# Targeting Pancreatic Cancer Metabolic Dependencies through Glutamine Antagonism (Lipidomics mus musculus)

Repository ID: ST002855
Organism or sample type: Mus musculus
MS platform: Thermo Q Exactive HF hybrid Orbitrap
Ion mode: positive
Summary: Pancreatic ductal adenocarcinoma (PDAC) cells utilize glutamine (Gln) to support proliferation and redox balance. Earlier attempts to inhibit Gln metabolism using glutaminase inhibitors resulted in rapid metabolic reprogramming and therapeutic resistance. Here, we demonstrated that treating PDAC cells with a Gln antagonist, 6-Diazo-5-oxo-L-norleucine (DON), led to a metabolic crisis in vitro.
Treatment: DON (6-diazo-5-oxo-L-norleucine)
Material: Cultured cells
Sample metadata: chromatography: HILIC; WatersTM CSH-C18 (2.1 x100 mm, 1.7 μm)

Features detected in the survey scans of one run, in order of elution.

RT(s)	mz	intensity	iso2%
1013	1814.4954	5.1e4	-
1013	1855.5230	5.1e4	-
1013	1816.4944	4.3e4	-
1013	1858.5215	3.6e4	-
1013	743.4597	1.4e4	-
1014	1447.0370	1.0e5	39
1014	1451.9921	5.9e4	40
1014	779.5308	5.6e4	-
1014	1421.0214	5.5e4	38
1014	722.6657	4.1e4	-
1014	1425.9772	3.8e4	-
1014	1430.0100	3.3e4	-
1014	1473.9744	2.9e4	-
1014	737.6151	2.5e4	-
1014	575.5031	2.2e4	-
1014	603.5347	2.1e4	-
1014	727.6206	1.6e4	-
1014	1495.9553	1.6e4	-
1016	1542.4153	4.2e4	82
1016	1501.3894	4.0e4	-
1016	696.6501	3.0e4	-
1016	1541.4152	2.6e4	-
1016	1500.3880	2.5e4	-
1016	788.6762	2.4e4	-
1016	369.3513	2.1e4	-
1016	869.6175	1.5e4	-
1016	701.6049	1.4e4	-
1016	645.6177	1.4e4	-
1017	637.6130	1.4e5	-
1017	611.5973	9.5e4	-
1017	659.5950	8.1e4	-
1017	695.6658	5.4e4	-
1017	663.6284	5.0e4	-
1017	633.5794	5.0e4	-
1017	654.6397	4.4e4	-
1017	685.6100	4.2e4	-
1017	619.6022	4.0e4	-
1017	680.6552	3.3e4	-
1017	593.5864	3.2e4	-
1017	1473.0523	3.0e4	-
1017	395.3512	3.0e4	-
1017	721.6816	2.9e4	-
1017	814.6919	2.2e4	-
1017	669.6503	2.2e4	-
1017	829.7032	1.7e4	-
1017	855.7189	1.7e4	-
1018	882.7337	9.3e4	-
1019	628.6244	1.5e4	-
1021	738.6608	1.0e5	14
1021	779.6872	6.5e4	-
1021	712.6451	4.9e4	-
1021	753.6719	3.3e4	-
1021	952.2743	3.1e4	-
1021	743.6172	2.1e4	-
1021	740.7130	1.5e4	-
1022	805.7029	7.7e4	17
1022	678.6762	7.2e4	-
1022	736.7294	6.6e4	-
1022	735.4936	2.4e4	-
1023	764.6762	1.2e5	13
1023	769.6315	2.1e4	-
1025	624.6287	3.5e4	-
1026	1616.4349	2.9e4	-
1027	1069.3499	6.4e4	53
1027	1068.3487	5.8e4	-
1027	1110.3763	4.7e4	-
1027	736.6122	4.5e4	-
1027	1574.4080	2.6e4	-
1027	1615.4335	1.8e4	-
1029	790.6919	1.2e5	-
1029	840.7072	3.9e4	-
1029	741.5678	2.5e4	-
1029	1480.0241	1.7e4	-
1030	989.7837	7.2e4	-
1030	866.7231	7.1e4	-
1030	831.7186	6.8e4	-
1030	907.7498	6.2e4	-
1030	1274.4132	4.2e4	-
1030	1449.0529	3.1e4	-
1030	1475.0681	2.7e4	-
1030	881.7346	2.6e4	-
1030	795.6471	2.1e4	-
1030	1454.0080	1.8e4	-
1030	897.6967	1.7e4	-
1030	367.3358	1.7e4	-
1030	1423.0367	1.6e4	-
1030	603.5344	1.5e4	-
1030	537.9151	1.3e4	-
1031	892.7398	7.3e4	-
1031	680.6910	2.8e4	-
1032	933.7657	5.1e4	-
1032	752.6762	2.6e4	-
1032	724.7179	2.1e4	-
1032	726.6606	1.3e4	-
1032	746.7002	1.3e4	-
1035	778.6905	3.5e4	-
1035	1690.4544	2.4e4	95
1035	918.7541	2.1e4	-
1035	794.7595	1.6e4	-
1035	1648.4266	1.5e4	-
1036	857.7343	5.9e4	-
1036	750.6972	5.5e4	-
1036	959.7816	1.8e4	-
1038	1027.2929	9.4e4	-
1038	1649.4281	2.6e4	-
1038	755.6525	2.4e4	-
1038	791.7236	1.7e4	-
1039	816.7076	9.0e4	15
1039	821.6628	1.5e4	-
1040	842.7229	1.1e5	18
1040	883.7497	7.4e4	-
1040	698.6655	1.7e4	-
1040	847.6786	1.6e4	-
1040	944.7698	1.4e4	-
1040	873.6938	1.3e4	-
1041	880.7175	1.6e5	-
1041	1348.4308	7.2e4	-
1041	910.6620	4.8e4	-
1041	804.7072	3.5e4	-
1041	665.6443	3.2e4	-
1041	724.6813	2.9e4	-
1041	687.6259	2.4e4	-
1041	906.7543	1.5e4	-
1041	870.7448	1.5e4	-
1041	593.9056	1.2e4	-
1043	723.6970	2.2e4	-
1043	682.6709	2.1e4	-
1043	372.1836	2.0e4	-
1043	843.5823	1.6e4	-
1043	578.9053	1.4e4	-
1044	740.6763	1.5e5	-
1044	1064.3023	1.1e5	-
1044	781.7025	9.7e4	-
1044	771.6469	6.3e4	-
1044	783.6142	5.5e4	-
1044	836.7695	4.4e4	-
1044	850.7858	3.5e4	-
1044	1723.4459	2.7e4	-
1044	1765.4710	2.5e4	-
1044	554.9054	1.5e4	-
1044	1728.4410	1.3e4	-
1044	824.7700	1.2e4	-
1045	797.6627	9.6e4	15
1045	862.7853	6.6e4	14
1045	876.8014	4.6e4	-
1045	900.8011	1.5e4	-
1045	521.4560	1.4e4	-
1045	874.7855	1.4e4	-
1047	830.7230	3.1e4	-
1048	823.6783	6.4e4	19
1048	888.8010	4.9e4	-
1048	902.8169	3.3e4	-
1048	799.5101	2.0e4	-
1049	912.6650	1.6e4	-
1049	800.7129	1.5e4	-
1050	854.7802	3.4e4	-
1050	895.8060	2.7e4	-
1050	856.7383	2.1e4	-
1050	846.8381	1.9e4	-
1050	921.8212	1.8e4	-
1050	882.7544	1.7e4	-
1052	961.7963	1.7e5	-
1052	778.6590	1.2e5	15
1052	868.7384	9.8e4	-
1052	1101.3110	9.1e4	-
1052	1420.4503	7.7e4	-
1052	909.7653	5.7e4	-
1052	899.7094	5.0e4	-
1052	925.7249	3.9e4	-
1052	1797.4635	2.9e4	100
1052	880.7960	2.6e4	-
1052	903.8199	2.2e4	-
1052	602.5174	1.3e4	-
1052	796.7212	1.3e4	-
1052	506.4034	1.3e4	-
1053	784.6169	2.8e4	-
1053	1838.4925	1.7e4	-
1054	946.7853	5.4e4	-
1054	987.8125	3.5e4	-
1054	754.6919	3.3e4	-
1054	724.6810	3.2e4	-
1054	752.7488	2.2e4	-
1054	708.7226	1.9e4	-
1056	806.7230	1.5e5	-
1056	780.7074	9.9e4	-
1056	849.6940	3.8e4	-
1056	811.6782	1.9e4	-
1056	929.8354	1.4e4	-
1057	885.7654	1.7e5	-
1057	1137.8216	6.7e4	-
1057	1140.8197	4.0e4	-
1057	914.8168	2.2e4	-
1057	822.7905	2.0e4	-
1058	832.7387	1.1e5	-
1058	791.7239	2.7e4	-
1058	741.6537	2.2e4	-
1060	937.7964	1.3e5	-
1060	750.6969	3.7e4	-
1060	875.7092	3.0e4	-
1060	700.6270	2.3e4	-
